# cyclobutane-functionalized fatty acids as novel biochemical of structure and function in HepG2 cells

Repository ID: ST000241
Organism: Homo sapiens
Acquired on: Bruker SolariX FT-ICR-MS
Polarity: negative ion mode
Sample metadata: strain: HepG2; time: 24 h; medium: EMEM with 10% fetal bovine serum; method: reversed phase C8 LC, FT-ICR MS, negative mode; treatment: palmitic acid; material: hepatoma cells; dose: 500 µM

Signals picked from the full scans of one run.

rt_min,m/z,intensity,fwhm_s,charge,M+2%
18.10,301.215,1.7e5,22,-,-
18.15,599.310,1.8e5,10,-,-
18.37,443.290,5.6e5,12,1,-
18.50,253.216,1.6e5,9,-,-
18.67,375.271,1.5e5,12,-,-
18.77,395.291,2.3e5,6,1,-
18.77,504.196,1.7e5,10,-,-
18.95,401.287,1.4e5,12,-,-
19.35,540.322,1.3e6,19,1,7
19.41,480.303,1.3e6,11,1,-
19.55,858.601,2.0e5,42,1,-
19.71,566.337,3.6e5,24,-,-
19.71,805.560,1.4e5,22,-,-
19.77,255.231,5.4e5,11,-,-
19.79,511.466,1.9e5,8,-,-
20.03,281.247,6.7e5,5,-,-
20.04,563.495,1.9e5,7,-,-
20.07,281.247,7.9e5,7,1,-
20.13,465.298,1.4e5,16,-,-
20.25,857.653,2.5e5,94,-,-
20.62,808.578,2.0e5,45,-,-
20.67,858.656,1.8e5,42,-,-
20.68,827.084,1.5e5,15,-,-
20.71,807.576,5.8e5,136,-,-
20.73,832.587,5.6e5,162,-,-
20.77,833.590,3.3e5,157,-,-
20.82,655.146,2.0e5,9,-,-
20.86,502.310,1.6e5,15,-,-
20.91,501.307,3.8e5,15,-,-
21.26,283.262,6.5e5,4,1,-
21.29,568.530,1.5e5,7,-,-
21.31,567.527,2.1e5,5,-,-
21.50,830.571,3.1e5,30,-,-
21.52,804.557,3.7e5,30,-,-
21.55,806.572,1.2e6,158,-,-
21.59,805.560,1.9e5,26,-,-
21.80,297.278,2.1e6,4,-,-
21.88,297.278,5.6e6,7,-,-
21.91,1084.852,1.3e5,13,-,-
21.92,198.529,4.3e5,4,-,-
21.92,671.068,1.6e5,25,-,-
21.95,595.543,7.0e5,9,1,-
21.95,1058.839,4.5e5,13,-,-
21.95,595.537,3.4e5,9,1,-
21.95,595.531,1.6e5,7,-,-
21.95,595.524,1.4e5,9,-,-
21.97,298.281,1.8e6,8,1,-
21.98,595.557,1.2e7,9,1,8
21.98,297.278,9.4e6,8,1,3
21.98,198.529,6.6e5,4,3,-
21.98,617.538,3.1e5,12,1,-
21.98,297.789,1.6e5,9,2,-
22.00,1059.842,3.1e5,13,1,-
22.02,198.529,5.2e5,5,-,-
22.14,729.162,4.8e5,11,1,48
22.34,857.654,1.6e5,23,-,-
22.35,832.587,4.3e5,38,-,-
22.49,805.560,2.0e5,45,-,-
22.52,859.669,1.6e5,20,1,-
22.53,830.571,3.5e5,39,1,-
22.56,824.525,3.0e5,25,1,-
22.58,804.557,3.9e5,38,-,-
22.59,297.278,1.8e5,17,-,-
22.59,720.522,1.7e5,15,-,-
22.68,719.519,2.1e5,28,-,-
22.68,827.085,1.4e5,14,-,-
22.71,745.533,1.3e5,22,-,-
23.01,855.481,1.6e5,12,-,-
23.07,805.468,1.4e5,10,-,-
23.11,793.484,1.6e5,9,-,-
23.17,819.498,4.5e5,11,1,-
23.26,803.177,5.8e5,8,1,54
23.35,956.532,1.4e5,10,1,-
23.38,745.534,2.4e5,27,-,-
23.40,881.495,5.7e5,9,1,-
23.46,719.471,1.3e5,8,-,-
23.49,807.576,3.7e5,45,-,-
23.49,804.557,3.1e5,64,1,-
23.49,824.524,1.7e5,43,-,-
23.50,907.509,4.0e5,10,1,-
23.53,745.486,5.5e5,9,1,-
23.53,831.482,3.2e5,8,-,-
23.56,830.571,2.3e5,43,-,-
23.61,831.574,1.5e5,73,-,-
23.61,771.501,1.5e5,14,-,-
23.65,748.497,4.8e5,50,-,-
23.65,734.460,1.7e5,8,-,-
23.67,797.515,2.4e5,11,1,-
23.70,285.852,2.7e5,9,3,-
23.71,857.496,4.8e6,9,1,15
23.74,807.483,5.6e5,13,1,-
23.74,749.500,2.1e5,44,-,-
23.79,883.511,3.9e6,10,1,17
23.79,294.525,2.0e5,11,3,-
23.80,821.514,1.3e5,10,-,-
23.83,833.498,1.9e6,13,1,16
23.84,775.514,6.1e5,49,-,-
23.86,833.519,1.5e5,9,-,-
23.87,806.478,5.7e5,12,-,-
23.87,859.669,1.6e5,12,-,-
23.90,774.511,1.1e6,55,-,-
23.92,832.493,5.2e5,12,-,-
23.95,845.498,2.1e5,12,-,-
23.95,776.517,1.9e5,51,-,-
24.02,719.471,1.8e5,8,-,-
24.04,760.475,6.3e5,9,1,-
24.05,871.511,2.1e5,14,1,-
24.08,859.669,1.4e5,25,-,-
24.11,745.486,4.0e5,11,1,-
24.17,984.564,1.4e5,6,-,-
24.19,877.192,1.4e6,7,1,49
24.20,909.525,7.9e5,13,1,16
24.20,782.479,7.5e5,13,1,-
24.20,747.502,5.1e5,10,1,-
24.22,710.462,2.9e5,11,1,-
24.25,847.513,1.6e5,18,-,-
24.26,808.494,3.5e5,18,-,-
24.28,732.466,1.7e6,15,1,11
24.29,773.516,7.9e5,11,1,-
24.31,851.542,1.9e5,60,-,-
24.31,671.069,1.3e5,51,-,-
24.32,859.512,4.4e6,10,1,14
24.32,286.524,2.3e5,10,3,-
24.32,876.582,1.4e5,5,-,-
24.34,922.585,6.2e5,9,1,23
24.35,554.470,2.5e5,10,-,-
24.37,912.544,1.5e5,13,-,-
24.38,245.507,1.4e5,11,3,-
24.40,736.476,2.5e6,11,1,13
24.40,295.196,4.5e5,6,-,-
24.40,759.484,3.3e5,21,1,-
24.41,580.485,3.5e5,9,1,-
24.41,809.498,2.7e5,18,1,-
24.41,1622.971,1.6e5,8,1,-
24.43,706.325,2.3e5,8,-,-
24.43,736.460,2.0e5,12,1,-
24.46,758.481,9.0e5,17,-,-
24.47,835.492,2.9e5,12,-,-
24.49,760.541,4.7e5,10,1,-
24.49,1721.994,2.7e5,9,1,83
24.49,442.787,1.9e5,13,2,-
24.50,885.526,1.4e7,12,1,14
24.50,295.196,8.0e5,8,3,-
24.50,1771.989,3.9e5,8,1,64
24.50,886.479,1.3e5,5,-,-
24.52,835.513,3.9e6,11,1,14
24.52,1748.001,2.4e5,8,1,-
24.52,278.523,2.1e5,11,3,-
24.53,1572.956,1.5e5,7,-,-
24.56,686.463,1.5e6,13,1,10
24.56,733.534,2.3e5,52,-,-
24.58,861.527,4.8e6,13,1,14
24.59,287.196,2.6e5,14,3,-
24.61,906.591,2.4e5,10,1,-
24.62,785.498,3.3e5,19,-,-
24.64,850.539,3.4e5,47,-,-
24.67,696.284,3.2e5,10,-,-
24.69,784.495,7.5e5,16,-,-
24.71,712.477,1.0e6,14,1,15
24.71,744.547,4.2e5,10,1,-
24.72,911.540,7.1e5,10,-,-
24.74,873.527,8.5e5,8,1,-
24.74,800.526,4.1e5,80,-,-
24.74,568.485,2.1e5,10,-,-
24.77,563.332,1.6e5,7,-,-
24.78,834.508,2.1e6,13,-,-
24.78,747.502,1.9e6,10,1,10
24.78,721.488,2.4e5,10,-,-
24.80,912.544,3.7e5,10,-,-
24.80,609.463,1.5e5,10,-,-
24.81,659.453,1.7e5,14,-,-
24.83,746.481,1.4e5,17,-,-
24.84,773.516,2.1e5,16,-,-
24.84,1012.593,1.9e5,12,-,-
24.86,801.529,2.2e5,15,-,-
24.89,762.491,3.7e6,11,1,12
24.89,750.491,1.7e5,15,-,-
24.89,1038.607,1.3e5,10,-,-
24.90,254.179,2.1e5,10,3,-
24.92,1651.004,1.4e5,6,1,-
24.95,645.438,2.0e5,25,1,-
24.96,788.505,2.4e6,11,1,14
24.98,951.207,1.4e6,10,1,65
24.98,913.556,5.8e5,12,1,20
24.98,685.491,1.9e5,8,1,-
24.99,1677.019,1.7e5,13,1,-
25.02,295.868,5.4e5,6,-,-
25.04,700.478,1.8e5,13,-,-
25.05,582.487,1.5e5,13,-,-
25.07,955.525,1.9e5,10,-,-
25.08,1776.020,4.0e5,6,1,52
25.10,887.542,1.5e7,9,1,16
25.10,295.868,9.0e5,6,3,-
25.10,599.490,3.1e5,11,1,-
25.10,443.794,2.2e5,9,2,-
25.11,1425.015,2.4e5,6,1,-
25.11,650.486,1.6e5,7,-,-
25.13,1627.004,3.5e5,10,1,57
25.13,951.618,2.0e5,14,-,-
25.13,194.176,1.9e5,9,3,-
25.14,582.501,3.6e6,10,1,6
25.16,837.528,3.6e5,13,-,-
25.16,810.530,1.4e5,14,-,-
25.17,734.355,3.2e5,8,1,-
25.19,950.615,3.7e5,10,-,-
25.20,246.179,1.1e6,8,-,-
25.20,806.476,1.5e5,13,-,-
25.22,810.509,1.6e6,17,1,19
25.22,875.542,4.9e5,13,1,-
25.22,1550.976,1.3e5,4,-,-
25.23,901.557,3.4e5,13,1,-
25.25,254.851,3.4e5,6,-,-
25.25,608.515,1.8e5,13,-,-
25.25,1521.007,1.3e5,10,-,-
25.26,1477.956,8.7e5,9,1,43
25.26,738.442,1.6e5,14,1,-
25.28,1549.973,1.7e5,9,-,-
25.28,1602.999,1.6e5,8,1,-
25.29,738.492,2.0e7,13,1,11
25.29,863.543,2.7e6,11,1,16
25.29,246.179,1.3e6,7,3,-
25.29,369.262,2.9e5,13,2,-
25.29,661.492,2.6e5,8,1,-
25.29,1526.980,2.3e5,15,-,-
25.29,369.249,1.7e5,12,2,-
25.29,287.868,1.4e5,11,-,-
25.31,1503.967,9.2e5,10,1,49
25.32,760.496,2.4e6,21,1,-
25.32,738.535,2.1e5,13,-,-
25.34,1499.957,2.6e5,14,1,55
25.34,1630.024,1.9e5,10,-,-
25.34,788.570,1.5e5,14,-,-
25.35,1529.986,5.0e5,9,1,64
25.35,638.496,3.4e5,18,-,-
25.35,1525.977,2.7e5,11,-,-
25.35,1428.947,1.4e5,12,-,-
25.37,764.506,1.4e7,13,1,12
25.37,254.851,7.3e5,11,3,-
25.37,584.516,3.1e5,10,1,-
25.37,762.502,3.0e5,20,-,-
25.37,382.271,1.8e5,13,2,-
25.38,832.491,1.5e5,16,-,-
25.40,1655.035,1.6e5,10,1,-
25.41,611.478,8.8e5,16,1,-
25.41,1453.960,3.6e5,15,-,-
25.41,1427.942,1.5e5,13,-,-
25.43,724.315,1.0e6,10,1,-
25.46,1066.637,6.2e5,7,1,30
25.47,238.178,4.0e5,6,-,-
25.47,1454.962,3.2e5,13,-,-
25.49,688.448,1.5e5,11,-,-
25.50,637.493,7.7e5,19,-,-
25.50,1040.623,4.2e5,8,1,21
25.50,824.524,1.4e5,12,-,-
25.52,688.478,7.4e6,13,1,9
25.52,891.563,5.5e5,19,-,-
25.52,229.506,4.5e5,12,3,-
25.52,1377.935,2.1e5,11,1,-
25.52,756.463,1.6e5,10,-,-
25.52,1469.987,1.5e5,10,-,-
25.53,786.511,1.4e6,21,1,-
25.53,836.524,7.3e5,17,1,22
25.53,1403.949,6.1e5,7,1,48
25.53,916.575,2.5e5,16,-,-
25.53,1501.969,2.2e5,14,-,-
25.55,715.479,5.2e5,9,-,-
25.55,853.558,3.1e5,53,-,-
25.55,715.470,2.3e5,13,-,-
25.56,889.557,3.5e6,19,1,-
25.56,717.502,3.6e5,11,-,-
25.56,296.540,2.1e5,17,3,-
25.56,1475.961,1.9e5,11,1,57
25.56,892.566,1.7e5,17,-,-
25.58,714.517,4.8e5,13,1,33
25.58,915.572,3.8e5,19,-,-
25.58,1480.972,2.5e5,30,-,-
25.58,357.262,2.3e5,13,2,-
25.58,1502.977,1.6e5,11,-,-
25.59,1605.013,2.2e5,11,1,-
25.59,663.508,2.1e5,25,1,-
25.60,714.493,1.6e7,13,1,11
25.60,238.178,9.2e5,13,3,-
25.60,1429.958,7.4e5,11,1,50
25.60,775.531,4.3e5,11,-,-
25.60,687.483,2.1e5,10,-,-
25.62,1495.996,2.2e5,18,-,-
25.62,788.516,1.7e5,20,-,-
25.62,782.477,1.7e5,21,-,-
25.62,1417.018,1.7e5,15,1,73
25.63,1277.762,2.2e5,10,1,-
25.63,826.561,1.5e5,36,-,-
25.63,827.084,1.3e5,107,-,-
25.65,726.492,4.9e5,13,1,-
25.66,752.507,8.1e5,16,1,-
25.66,1455.975,5.3e5,12,1,43
25.66,246.851,4.7e5,6,-,-
25.66,1024.630,1.9e5,8,1,-
25.66,387.093,1.6e5,7,-,-
25.68,1025.221,1.7e6,8,1,70
25.68,1505.982,1.7e5,13,1,-
25.69,1527.987,1.5e5,16,1,-
25.69,741.537,1.5e5,13,-,-
25.71,749.556,3.7e5,83,-,-
25.71,740.545,1.6e5,6,-,-
25.74,812.525,1.6e6,33,1,14
25.75,1472.003,1.5e5,20,-,-
25.77,826.540,1.7e6,76,1,15
25.78,1482.989,2.9e5,14,-,-
25.78,1054.637,1.8e5,8,1,-
25.78,674.471,1.6e5,41,-,-
25.78,859.669,1.6e5,72,-,-
25.78,1523.019,1.4e5,17,-,-
25.78,741.484,1.4e5,12,-,-
25.80,722.498,2.2e5,13,-,-
25.81,647.453,8.0e5,32,-,-
25.81,808.491,1.4e5,37,-,-
25.83,749.516,2.1e5,12,-,-
25.84,673.468,3.8e5,21,-,-
25.84,778.519,2.3e5,11,1,-
25.86,747.549,2.7e6,106,-,-
25.86,1533.006,1.8e5,7,-,-
25.87,610.531,7.8e5,10,1,-
25.87,852.554,4.5e5,95,-,-
25.87,748.512,3.5e5,12,-,-
25.87,816.535,2.3e5,11,1,-
25.87,263.524,1.6e5,12,3,-
25.89,790.521,2.9e6,13,1,10
25.90,648.457,2.8e5,25,1,-
25.90,762.385,2.5e5,12,-,-
25.92,978.645,6.7e5,10,1,24
25.92,838.539,3.8e5,19,1,-
25.92,689.522,2.8e5,10,1,-
25.93,1004.658,4.1e5,9,1,-
25.96,891.573,1.4e5,9,-,-
25.98,636.546,2.1e5,9,1,-
25.98,639.492,1.6e5,10,1,-
25.98,865.559,1.5e5,7,-,-
25.99,613.482,1.4e5,5,-,-
26.01,748.553,1.2e6,112,-,-
26.01,817.604,1.5e5,7,-,-
26.02,702.493,4.6e5,13,1,-
26.02,804.559,1.4e5,19,-,-
26.04,613.494,2.6e6,9,1,8
26.04,1334.992,3.3e5,8,1,-
26.04,213.181,2.1e5,10,3,-
26.04,1361.005,1.5e5,12,-,-
26.04,204.508,1.4e5,7,-,-
26.04,1308.976,1.3e5,6,-,-
26.05,639.509,4.0e6,9,1,11
26.05,665.523,6.8e5,16,1,-
26.05,1068.653,4.5e5,8,1,31
26.05,816.601,2.3e5,10,-,-
26.05,671.069,1.3e5,59,-,-
26.07,728.508,8.0e5,13,1,-
26.07,255.523,5.1e5,7,-,-
26.07,743.516,2.4e5,17,-,-
26.07,917.588,2.0e5,9,-,-
26.07,1371.012,1.7e5,8,-,-
26.08,740.507,9.9e6,35,1,11
26.08,246.851,6.3e5,30,3,-
26.08,1362.008,1.7e5,10,-,-
26.10,1481.986,3.4e5,10,-,-
26.11,752.345,1.6e6,9,1,-
26.13,1523.020,1.7e5,8,-,-
26.13,768.510,1.6e5,4,-,-
26.13,370.270,1.4e5,18,-,-
26.14,1507.999,6.5e5,12,1,-
26.14,962.650,2.5e5,12,1,-
26.14,1472.001,2.2e5,13,-,-
26.14,249.198,1.6e5,95,3,-
26.16,609.546,1.5e5,7,-,-
26.19,255.523,8.4e5,8,-,-
26.20,1473.008,1.7e5,14,1,-
26.22,1018.674,2.3e5,9,1,-
26.25,747.532,2.4e5,47,-,-
26.25,1501.024,1.6e5,17,-,-
26.26,1537.028,3.4e5,13,-,-
26.26,1549.034,1.8e5,17,-,-
26.26,992.659,1.4e5,11,-,-
26.28,792.536,1.1e6,16,1,19
26.29,1099.235,9.3e5,8,1,95
26.29,834.506,3.9e5,21,1,-
26.29,1525.038,2.2e5,32,-,-
26.29,1050.697,1.6e5,6,-,-
26.31,766.522,2.4e7,18,1,12
26.31,255.523,1.4e6,13,3,-
26.31,383.279,3.5e5,17,2,-
26.31,1560.027,2.4e5,11,1,-
26.32,1534.018,1.7e6,12,1,60
26.32,255.857,6.1e5,15,-,-
26.32,1498.013,6.1e5,17,1,-
26.34,766.504,1.8e6,19,1,12
26.34,1469.043,4.1e5,16,1,-
26.34,1524.033,2.6e5,25,-,-
26.34,766.569,2.6e5,18,1,-
26.34,383.265,2.1e5,21,2,-
26.34,829.514,1.7e5,21,-,-
26.34,153.316,1.5e5,18,-,-
26.35,1511.019,3.1e5,23,1,-
26.35,1548.029,2.0e5,16,-,-
